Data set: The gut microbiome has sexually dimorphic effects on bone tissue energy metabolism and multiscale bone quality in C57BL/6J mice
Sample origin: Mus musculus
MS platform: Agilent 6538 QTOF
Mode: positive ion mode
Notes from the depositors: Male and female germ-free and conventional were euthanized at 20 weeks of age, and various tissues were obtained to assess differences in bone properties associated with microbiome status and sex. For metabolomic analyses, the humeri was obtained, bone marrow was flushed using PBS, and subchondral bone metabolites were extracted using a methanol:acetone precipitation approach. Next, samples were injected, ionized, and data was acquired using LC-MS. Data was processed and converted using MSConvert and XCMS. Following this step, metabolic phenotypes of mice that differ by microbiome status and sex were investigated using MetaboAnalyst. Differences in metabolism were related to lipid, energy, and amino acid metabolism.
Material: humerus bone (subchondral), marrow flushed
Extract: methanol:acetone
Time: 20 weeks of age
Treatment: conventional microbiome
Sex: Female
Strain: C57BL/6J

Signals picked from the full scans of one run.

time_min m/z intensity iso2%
12.92 134.891 2.0e3 -
12.92 239.234 9.6e2 -
12.92 237.869 9.1e2 -
12.94 221.874 1.6e3 -
12.94 226.901 1.2e3 -
12.94 132.899 1.2e3 -
12.97 197.910 1.5e3 -
12.99 105.940 2.2e3 -
12.99 245.095 1.6e3 -
12.99 121.086 1.3e3 -
12.99 134.940 1.2e3 -
12.99 122.080 1.1e3 -
12.99 102.007 7.9e2 -
13.01 141.957 2.1e3 -
13.01 193.972 1.4e3 -
13.03 215.119 2.1e3 -
13.03 126.089 9.4e2 -
13.06 120.078 1.7e3 -
13.06 110.945 1.7e3 -
13.06 240.839 9.8e2 -
13.08 99.998 1.1e3 -
13.10 161.977 2.5e3 -
13.10 285.276 2.4e3 -
13.10 164.925 2.3e3 -
13.10 110.970 1.8e3 -
13.10 100.928 1.6e3 -
13.10 1521.947 9.9e2 -
13.13 148.105 1.3e3 -
13.13 126.997 1.3e3 -
13.13 158.946 1.2e3 -
13.15 177.955 1.6e3 -
13.15 158.959 1.2e3 -
13.17 256.902 1.6e3 -
13.17 262.918 1.5e3 -
13.17 239.234 1.2e3 -
13.17 166.936 1.1e3 -
13.17 139.100 1.0e3 -
13.19 120.968 2.5e3 -
13.19 139.117 1.0e3 -
13.22 137.102 3.2e3 -
